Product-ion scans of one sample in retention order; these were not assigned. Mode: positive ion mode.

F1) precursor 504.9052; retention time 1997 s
m/z, intensity
133.1731, 14
177.1777, 14
221.1179, 22
229.7881, 17
251.7924, 22
265.1599, 11
319.8885, 14
341.9849, 20
357.2465, 13
363.8075, 11
384.4675, 100
392.9655, 97
461.0012, 11
483.1327, 14

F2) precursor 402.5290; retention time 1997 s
m/z, intensity
283.3559, 100
284.3777, 18
297.3915, 12

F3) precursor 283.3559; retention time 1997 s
m/z, intensity
81.2758, 22
83.1747, 62
93.2383, 73
95.0837, 100
97.1761, 29
112.1517, 32
121.4509, 31
124.9030, 29
135.4494, 68
137.3883, 48
138.2947, 35
154.2357, 25
163.3726, 33
237.4423, 75

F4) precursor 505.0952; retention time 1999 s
m/z, intensity
133.1572, 12
177.2099, 11
221.2791, 21
243.2191, 10
251.8055, 18
273.7299, 13
313.2737, 13
319.8750, 13
341.9130, 17
363.9809, 17
384.3726, 100
392.7448, 68
393.4449, 30
496.4928, 15

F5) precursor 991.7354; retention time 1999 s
m/z, intensity
309.2996, 60
313.3344, 82
353.3599, 56
357.3087, 100
397.3752, 54
441.3699, 65
485.3759, 45
529.4045, 47
573.4354, 49
767.5526, 77
768.5420, 42
903.5911, 57
947.7095, 58
948.6501, 35

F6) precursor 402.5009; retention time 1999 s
m/z, intensity
283.3264, 100
284.3806, 20
297.4064, 11

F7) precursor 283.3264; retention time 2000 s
m/z, intensity
81.4435, 18
83.1897, 52
95.2570, 15
97.1023, 14
123.2525, 40
125.2919, 14
135.1894, 100
136.2216, 12
137.3194, 47
147.2536, 36
149.2143, 13
219.4720, 97
221.1916, 36
222.4595, 41

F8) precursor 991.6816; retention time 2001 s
m/z, intensity
265.1986, 73
309.3588, 94
313.2229, 78
353.3473, 68
357.3096, 75
397.3652, 61
441.2861, 100
485.4166, 38
529.2603, 63
617.5161, 38
709.5255, 38
767.5869, 70
903.7596, 55
947.6920, 88

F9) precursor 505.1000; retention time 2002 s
m/z, intensity
133.1681, 15
177.2072, 15
229.7475, 23
243.1971, 15
251.8568, 23
313.3729, 14
341.9482, 27
357.2811, 15
363.9452, 24
384.2571, 100
385.0293, 31
392.7771, 89
393.4792, 31
496.4940, 22

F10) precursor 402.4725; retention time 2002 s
m/z, intensity
284.3565, 100
297.3597, 58

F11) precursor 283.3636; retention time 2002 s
m/z, intensity
81.0145, 100
94.9681, 32
123.0258, 63

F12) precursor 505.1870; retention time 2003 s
m/z, intensity
133.1772, 14
177.1710, 12
221.2536, 24
229.7634, 19
251.7651, 20
273.7303, 11
313.2803, 12
319.9009, 14
342.0103, 19
357.3811, 12
363.9789, 20
384.4374, 100
392.9761, 96
496.3187, 18

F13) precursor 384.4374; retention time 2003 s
m/z, intensity
133.0888, 39
155.1664, 11
177.1939, 51
177.8784, 12
199.2493, 93
200.0850, 7
221.2614, 73
243.2445, 100
244.2067, 12
265.2687, 23
287.1246, 23
309.3214, 9
340.4148, 15
362.3959, 32

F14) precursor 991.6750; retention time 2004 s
m/z, intensity
221.2071, 48
265.2880, 48
309.2557, 53
313.3677, 69
353.2047, 61
357.3782, 100
397.3217, 71
441.2846, 66
485.3382, 74
767.4979, 61
859.7435, 41
903.7615, 63
947.5571, 66
948.7409, 55

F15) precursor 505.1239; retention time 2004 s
m/z, intensity
133.0868, 16
177.2173, 11
207.7661, 11
221.2740, 20
229.7706, 16
243.2165, 9
265.2352, 9
273.8231, 8
319.7420, 11
341.9448, 20
357.2455, 10
363.7783, 16
392.9243, 100
496.3488, 11

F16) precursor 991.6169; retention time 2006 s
m/z, intensity
265.3212, 49
309.3505, 69
313.2048, 70
353.3480, 59
357.1924, 100
397.4249, 55
441.4278, 56
485.3544, 50
529.3083, 30
573.5003, 61
767.5954, 74
903.6409, 44
947.7972, 54
948.6328, 43

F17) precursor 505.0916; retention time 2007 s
m/z, intensity
177.1965, 15
207.8072, 13
221.2336, 23
243.1942, 14
251.7622, 20
265.2726, 15
319.8881, 20
341.9591, 23
363.7106, 16
384.2751, 89
384.9791, 30
392.9396, 100
483.1226, 15
496.3968, 17

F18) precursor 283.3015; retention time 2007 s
m/z, intensity
69.2748, 58
81.2018, 26
109.2821, 57
121.2920, 75
125.2597, 21
137.2838, 60
139.1445, 57
147.2723, 51
149.2048, 72
195.3929, 44
219.3663, 100

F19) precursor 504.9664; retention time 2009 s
m/z, intensity
133.1253, 12
221.2342, 27
229.7986, 20
243.2521, 16
251.7619, 21
313.3067, 14
319.9064, 16
341.9657, 24
357.3414, 13
363.8495, 16
384.3968, 100
392.7719, 65
461.0299, 12
496.5991, 16

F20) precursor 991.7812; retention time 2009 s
m/z, intensity
221.1131, 35
265.1675, 54
309.3481, 76
313.2454, 60
353.2406, 59
357.2144, 79
397.2010, 62
441.3726, 52
485.4844, 43
529.4271, 43
573.4464, 59
767.6667, 57
903.6547, 49
947.7141, 100

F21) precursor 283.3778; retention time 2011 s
m/z, intensity
133.1787, 19
181.1289, 100
237.1039, 47
240.0853, 47

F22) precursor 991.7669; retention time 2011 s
m/z, intensity
265.2662, 61
309.3203, 92
313.2856, 94
353.4156, 47
357.3721, 84
441.4221, 52
485.2546, 48
529.4794, 47
573.2550, 48
767.6311, 100
771.5343, 30
859.7300, 31
903.7994, 57
947.6126, 61

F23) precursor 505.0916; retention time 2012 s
m/z, intensity
133.1169, 15
199.1983, 12
221.2436, 23
229.7827, 14
251.7574, 18
265.1981, 11
313.3024, 12
319.7888, 16
341.9155, 17
357.2439, 14
363.9230, 18
384.4415, 100
392.8956, 89
496.3861, 18

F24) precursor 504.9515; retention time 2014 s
m/z, intensity
133.1268, 16
177.2200, 13
199.1742, 14
221.1846, 28
251.8114, 23
273.7014, 14
319.7916, 19
342.0014, 25
357.2934, 13
363.9403, 16
384.2894, 85
385.0125, 40
392.9277, 100
496.5307, 17

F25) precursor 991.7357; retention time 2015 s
m/z, intensity
265.2230, 42
309.2611, 63
313.3391, 55
353.2791, 47
357.3052, 100
397.2401, 61
441.3687, 41
485.3511, 42
573.4537, 42
617.5248, 42
621.4151, 40
767.5734, 65
903.6155, 39
947.6750, 55

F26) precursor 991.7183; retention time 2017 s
m/z, intensity
221.1474, 29
265.3120, 53
309.1989, 91
313.3006, 55
353.3412, 54
357.2965, 85
397.3373, 44
441.3951, 43
529.4050, 52
573.3885, 54
767.5885, 100
903.5301, 52
904.7410, 28
947.6519, 79

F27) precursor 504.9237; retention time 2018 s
m/z, intensity
133.1506, 14
229.7733, 20
243.2506, 18
251.8887, 18
273.8043, 12
313.2578, 10
319.9444, 17
341.7646, 14
357.2560, 10
363.7390, 15
384.4229, 100
392.9144, 96
461.0003, 11
496.3554, 11

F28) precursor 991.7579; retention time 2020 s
m/z, intensity
265.1625, 44
309.1348, 78
313.3630, 38
353.1463, 45
357.2817, 100
397.2101, 54
441.3779, 42
485.4164, 44
529.3791, 28
617.4762, 32
767.5916, 72
815.8804, 33
947.7793, 41
972.7205, 32

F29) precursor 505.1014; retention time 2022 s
m/z, intensity
133.1231, 14
177.1483, 10
199.2522, 10
221.0767, 18
229.7406, 14
243.2762, 12
251.7398, 16
313.3433, 11
319.7044, 13
341.9469, 19
357.3560, 12
363.7297, 13
392.9454, 100
496.4085, 13

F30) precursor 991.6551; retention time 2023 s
m/z, intensity
221.2408, 32
265.2528, 60
309.2411, 44
353.2806, 57
357.3276, 100
485.3641, 37
529.3925, 30
573.4145, 35
679.6158, 24
767.5623, 72
768.5375, 28
797.5500, 28
903.8257, 48
947.7670, 54

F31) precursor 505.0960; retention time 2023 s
m/z, intensity
133.1058, 14
177.1918, 11
221.1778, 13
229.7690, 18
251.8053, 17
265.1675, 8
313.3547, 13
319.9349, 15
341.9085, 19
357.2927, 12
363.7495, 21
384.4454, 100
392.9554, 87
483.1101, 9

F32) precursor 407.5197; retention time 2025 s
m/z, intensity
361.4115, 100
362.4005, 17
389.1266, 8
405.3280, 4

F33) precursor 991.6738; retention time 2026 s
m/z, intensity
265.2642, 52
309.3138, 92
313.2667, 80
353.1143, 44
357.3070, 86
397.2684, 42
441.3177, 64
485.2673, 67
529.4870, 43
573.4543, 40
617.5834, 56
767.6925, 68
903.7836, 47
947.7011, 100

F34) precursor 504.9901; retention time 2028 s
m/z, intensity
177.1735, 16
199.2318, 15
221.1832, 20
243.1565, 17
251.7263, 33
319.8717, 20
341.7178, 17
357.3122, 16
363.9318, 22
384.2439, 100
384.9821, 38
392.7644, 98
393.4384, 37
483.1106, 16

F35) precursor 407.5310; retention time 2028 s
m/z, intensity
226.8593, 16
239.1461, 14
266.2058, 12
271.1179, 24
272.9432, 15
340.7763, 23
343.1213, 14
347.3409, 15
363.8137, 30
372.3161, 10
389.2426, 100
390.1871, 40
391.3034, 46
405.2630, 33

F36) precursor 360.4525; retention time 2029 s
m/z, intensity
226.0189, 100
302.0471, 26
344.0577, 54

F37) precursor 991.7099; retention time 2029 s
m/z, intensity
265.1859, 39
309.2839, 100
353.2183, 37
357.2435, 92
441.4501, 35
485.5627, 87
529.4064, 41
573.4238, 63
617.4122, 56
661.4196, 45
767.4586, 80
903.7109, 48
947.6539, 52
971.6458, 43

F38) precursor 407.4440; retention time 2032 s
m/z, intensity
360.3595, 100

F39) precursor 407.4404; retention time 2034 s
m/z, intensity
360.4021, 100
361.4350, 25

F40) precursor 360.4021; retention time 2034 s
m/z, intensity
210.3739, 4
343.2776, 22
360.3996, 100

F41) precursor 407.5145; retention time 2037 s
m/z, intensity
361.4310, 100
389.3506, 5

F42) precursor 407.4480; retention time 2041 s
m/z, intensity
360.3893, 100
361.3995, 25

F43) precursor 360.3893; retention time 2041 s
m/z, intensity
317.4752, 20
329.6938, 19
342.7589, 100

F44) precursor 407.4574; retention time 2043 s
m/z, intensity
360.4214, 100
361.4374, 25

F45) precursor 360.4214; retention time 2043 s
m/z, intensity
221.1287, 54
280.5031, 23
341.2807, 100
344.1909, 77

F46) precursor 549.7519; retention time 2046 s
m/z, intensity
269.1580, 21
415.0508, 11
540.9488, 100
541.6110, 61

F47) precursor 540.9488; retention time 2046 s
m/z, intensity
133.0617, 13
177.1115, 12
221.1326, 20
243.2799, 12
273.8194, 16
341.3900, 10
355.8868, 25
377.9727, 13
385.4570, 13
400.0495, 10
406.4319, 78
414.9854, 100
497.0202, 13
519.1617, 11

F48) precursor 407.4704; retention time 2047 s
m/z, intensity
360.4059, 100
361.3203, 26
362.3458, 5

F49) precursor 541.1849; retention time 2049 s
m/z, intensity
133.1317, 11
177.1852, 11
221.2250, 16
243.2600, 11
251.7465, 15
273.7570, 12
355.9621, 24
377.9963, 14
385.2758, 14
406.4918, 69
414.9849, 100
497.0471, 16
519.0634, 12
532.5273, 10

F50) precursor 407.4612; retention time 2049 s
m/z, intensity
360.4107, 100
361.3817, 26

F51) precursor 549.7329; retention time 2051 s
m/z, intensity
269.0676, 11
415.1480, 8
541.1679, 100
542.1802, 10

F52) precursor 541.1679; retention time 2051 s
m/z, intensity
177.1645, 13
207.7838, 9
221.2484, 21
243.2911, 10
273.8697, 11
333.8897, 11
355.8777, 31
377.7715, 11
385.4601, 11
406.4379, 74
414.9935, 100
415.8733, 9
497.0773, 14
519.8339, 9

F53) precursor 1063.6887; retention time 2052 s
m/z, intensity
265.1877, 54
309.2035, 47
341.2656, 92
353.2241, 79
385.3138, 71
441.3964, 62
529.4772, 56
617.4454, 42
737.1699, 40
811.6522, 100
843.6485, 39
931.7755, 52
975.6496, 65
1019.7936, 64

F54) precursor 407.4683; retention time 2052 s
m/z, intensity
360.4174, 100
361.3890, 21

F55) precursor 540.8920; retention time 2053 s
m/z, intensity
133.1602, 12
177.1878, 10
221.2448, 21
229.8191, 12
243.1315, 8
265.2342, 9
273.7939, 15
333.8795, 11
341.2682, 10
355.9256, 26
377.7927, 9
406.4058, 69
415.0142, 100
497.0965, 10

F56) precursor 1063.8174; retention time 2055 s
m/z, intensity
265.2670, 79
309.2131, 53
341.1967, 67
353.2383, 44
385.2054, 95
397.2432, 70
441.4374, 79
485.5028, 42
529.4434, 74
661.5189, 67
705.5027, 51
811.4675, 94
975.6976, 100
1019.7859, 75

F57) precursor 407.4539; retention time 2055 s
m/z, intensity
361.4464, 100
362.4184, 15
389.2520, 7

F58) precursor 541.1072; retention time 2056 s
m/z, intensity
177.1960, 15
221.1526, 23
229.7440, 23
251.7387, 20
265.2210, 16
273.8046, 16
341.3821, 14
355.9460, 41
377.9582, 18
385.2745, 15
406.4195, 97
414.8007, 100
415.4821, 30
519.0674, 16

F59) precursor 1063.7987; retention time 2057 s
m/z, intensity
265.2805, 65
309.2125, 28
341.3812, 38
353.2542, 29
385.3746, 100
397.4178, 41
441.2919, 51
485.2777, 30
617.5101, 43
661.4230, 30
811.7285, 93
843.3950, 40
975.6428, 47
1019.9234, 43

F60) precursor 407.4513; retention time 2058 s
m/z, intensity
360.3900, 100

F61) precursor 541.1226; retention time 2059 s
m/z, intensity
133.0795, 10
177.1867, 11
221.2114, 16
229.7969, 23
243.2865, 10
273.8462, 10
333.9121, 12
355.9106, 29
377.9274, 14
385.3307, 12
399.8690, 9
406.4940, 68
415.0089, 100
497.0218, 12

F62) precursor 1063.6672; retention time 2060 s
m/z, intensity
341.4149, 53
353.4220, 75
385.4211, 96
397.4092, 42
485.3970, 30
529.2973, 58
573.2324, 45
617.3648, 38
693.4057, 27
811.5684, 100
975.7022, 47
977.0054, 26
1019.6142, 88
1020.7531, 32

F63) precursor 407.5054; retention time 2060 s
m/z, intensity
360.4189, 100

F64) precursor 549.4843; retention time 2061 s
m/z, intensity
269.1159, 8
415.0231, 12
540.9048, 100
541.6156, 57

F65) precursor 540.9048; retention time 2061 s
m/z, intensity
133.1478, 11
177.1780, 11
221.2426, 27
229.7335, 23
251.7744, 15
265.2108, 11
334.0007, 12
355.8388, 16
377.9583, 17
385.4273, 10
406.4797, 78
414.9836, 100
497.1208, 11
519.0885, 13

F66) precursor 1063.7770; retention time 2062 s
m/z, intensity
265.2611, 39
309.3318, 30
341.3347, 54
353.2584, 40
385.3138, 100
441.2770, 47
485.2947, 30
529.2374, 48
573.4194, 38
617.4305, 40
667.5948, 26
811.6458, 50
1019.6136, 35
1020.8813, 39

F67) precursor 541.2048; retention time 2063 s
m/z, intensity
177.2248, 11
221.2273, 19
251.8027, 12
265.2482, 13
341.4098, 13
355.8241, 19
378.0268, 14
385.3163, 10
399.7576, 10
406.4822, 63
414.9956, 100
496.9632, 11
521.4288, 12
532.5174, 10

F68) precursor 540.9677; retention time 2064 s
m/z, intensity
207.7567, 9
229.8235, 15
243.1319, 11
265.3240, 11
273.7711, 10
341.3496, 11
355.9813, 34
377.7914, 9
385.3371, 14
406.2893, 50
407.0072, 16
415.0110, 100
497.1364, 15
520.3290, 11

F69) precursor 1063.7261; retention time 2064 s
m/z, intensity
265.2811, 41
309.3221, 45
341.3913, 89
353.4078, 39
385.4678, 100
397.3416, 51
441.4409, 47
485.3273, 52
529.3942, 44
573.3953, 45
617.3713, 36
811.6922, 61
975.7666, 49
1019.7610, 49

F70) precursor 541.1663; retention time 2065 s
m/z, intensity
177.1571, 11
199.2528, 13
221.2347, 19
229.7551, 20
251.7910, 16
333.9739, 12
355.7754, 18
367.3294, 13
377.9874, 13
406.4841, 72
414.9661, 100
496.8731, 12
519.1595, 16
521.4848, 17

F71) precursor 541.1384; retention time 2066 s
m/z, intensity
221.1938, 29
251.8048, 22
265.1210, 11
333.7549, 13
341.3484, 11
355.8091, 25
377.8607, 15
385.2371, 14
406.4451, 85
414.7816, 100
415.4478, 35
497.0680, 12
519.0847, 12
532.5270, 11

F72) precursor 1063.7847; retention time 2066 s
m/z, intensity
265.2769, 38
341.3636, 57
353.3481, 54
385.4094, 100
397.3756, 39
399.2592, 40
441.3885, 42
485.5596, 45
529.3469, 88
573.4367, 48
617.5405, 45
811.5593, 87
975.8052, 67
1019.7190, 71

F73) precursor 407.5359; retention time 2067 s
m/z, intensity
360.3803, 100

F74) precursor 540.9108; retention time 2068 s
m/z, intensity
177.1543, 11
207.7637, 12
221.1460, 20
251.8830, 17
265.0990, 10
341.2947, 10
355.8197, 21
377.7363, 15
385.2174, 14
399.9744, 10
406.4466, 80
414.9748, 100
519.0727, 14
520.3908, 11

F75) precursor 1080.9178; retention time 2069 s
m/z, intensity
265.2120, 5
309.2923, 5
341.4076, 7
353.3278, 5
385.2810, 8
441.3005, 4
529.3837, 5
811.5330, 6
1063.2340, 14
1063.8473, 100
1064.7286, 53

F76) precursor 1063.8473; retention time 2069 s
m/z, intensity
265.2466, 75
309.2345, 46
341.4112, 63
353.3112, 46
385.3252, 100
397.2979, 39
441.2545, 48
485.3624, 46
529.3602, 62
573.5370, 46
617.3713, 36
811.6102, 88
975.7181, 54
1019.6238, 46

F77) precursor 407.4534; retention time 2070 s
m/z, intensity
360.3461, 100
361.3647, 25

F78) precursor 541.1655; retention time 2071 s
m/z, intensity
177.1473, 11
221.2445, 20
243.2791, 14
251.8507, 11
333.8657, 12
341.3560, 10
355.7380, 15
378.0468, 14
385.2397, 10
399.7432, 9
406.4619, 65
414.9630, 100
496.9065, 10
519.1399, 9

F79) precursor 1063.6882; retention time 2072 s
m/z, intensity
265.2570, 61
309.1143, 61
341.1848, 57
353.3369, 36
385.2503, 100
441.3929, 58
529.3345, 42
573.4156, 45
617.3746, 43
693.3317, 39
705.6582, 65
811.6644, 91
1019.7431, 77
1020.6406, 34

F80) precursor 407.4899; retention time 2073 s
m/z, intensity
360.4259, 100
361.4436, 24

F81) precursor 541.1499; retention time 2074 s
m/z, intensity
133.1165, 13
177.2032, 13
221.1649, 18
251.7587, 12
333.9073, 10
341.3240, 11
355.7440, 23
377.9995, 16
385.2173, 10
399.8988, 10
406.3274, 60
406.9929, 22
414.9879, 100
415.9829, 10

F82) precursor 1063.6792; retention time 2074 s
m/z, intensity
265.2350, 43
309.1710, 58
341.3675, 66
353.2457, 49
385.3537, 82
397.2935, 62
485.2934, 53
529.5206, 58
617.4193, 43
661.3519, 44
811.6098, 100
931.7039, 56
975.8027, 57
1019.6522, 47

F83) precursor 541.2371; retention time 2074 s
m/z, intensity
177.1932, 12
221.2577, 23
251.8273, 17
265.2248, 13
273.8207, 14
341.3510, 11
355.7638, 25
377.9474, 18
385.3046, 13
406.4996, 81
415.0297, 100
497.1143, 17
519.2751, 11
521.4167, 14

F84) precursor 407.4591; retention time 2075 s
m/z, intensity
360.4017, 100
361.3967, 21

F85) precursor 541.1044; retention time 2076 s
m/z, intensity
133.0482, 11
221.1917, 18
229.7943, 22
243.2617, 14
265.2913, 12
273.9688, 14
341.3166, 11
356.0954, 27
385.4253, 11
406.2636, 58
406.9547, 20
415.0396, 100
497.1566, 14
519.1475, 16

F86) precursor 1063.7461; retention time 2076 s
m/z, intensity
309.2966, 40
341.3849, 83
353.3176, 66
385.1934, 91
397.3380, 86
485.4311, 46
529.2608, 82
573.3929, 53
605.4083, 35
811.7031, 100
931.6594, 37
957.2427, 34
975.4941, 66
1019.6177, 55

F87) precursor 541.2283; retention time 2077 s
m/z, intensity
133.1320, 12
229.7339, 20
251.7831, 16
265.2600, 14
273.8262, 15
333.9461, 11
355.7587, 19
377.9450, 13
406.4910, 70
415.0362, 100
497.1034, 10
519.0703, 17
521.3683, 12
532.6063, 11

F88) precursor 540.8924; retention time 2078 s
m/z, intensity
133.1442, 11
221.1503, 24
229.7906, 20
265.1896, 13
273.7951, 14
333.8415, 9
341.3047, 11
355.9156, 19
377.8777, 10
385.4146, 12
406.4117, 68
414.9800, 100
497.0480, 9
518.9600, 11

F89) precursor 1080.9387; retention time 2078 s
m/z, intensity
309.3525, 5
353.3497, 4
385.3153, 7
485.4206, 4
811.5619, 5
999.8865, 14
1000.8463, 7
1061.9338, 6
1063.6824, 100
1064.7271, 51

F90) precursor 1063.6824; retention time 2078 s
m/z, intensity
265.1406, 39
309.2379, 72
341.4141, 100
353.3249, 61
385.4633, 72
397.2911, 63
485.5136, 68
529.4969, 48
573.4586, 51
617.3568, 52
661.4460, 53
811.5410, 76
975.6711, 66
1019.8613, 60

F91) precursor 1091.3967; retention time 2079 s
m/z, intensity
705.6202, 7
706.7374, 6
994.2032, 4
994.8168, 100
1071.8766, 7
1074.3275, 5
1075.6174, 8
1088.9292, 34

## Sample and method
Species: Halalkaliarchaeum desulfuricum
MS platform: LTQ XL
Sample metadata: setting: hypersaline lake isolate; material: archaeal biomass lipid extract
Data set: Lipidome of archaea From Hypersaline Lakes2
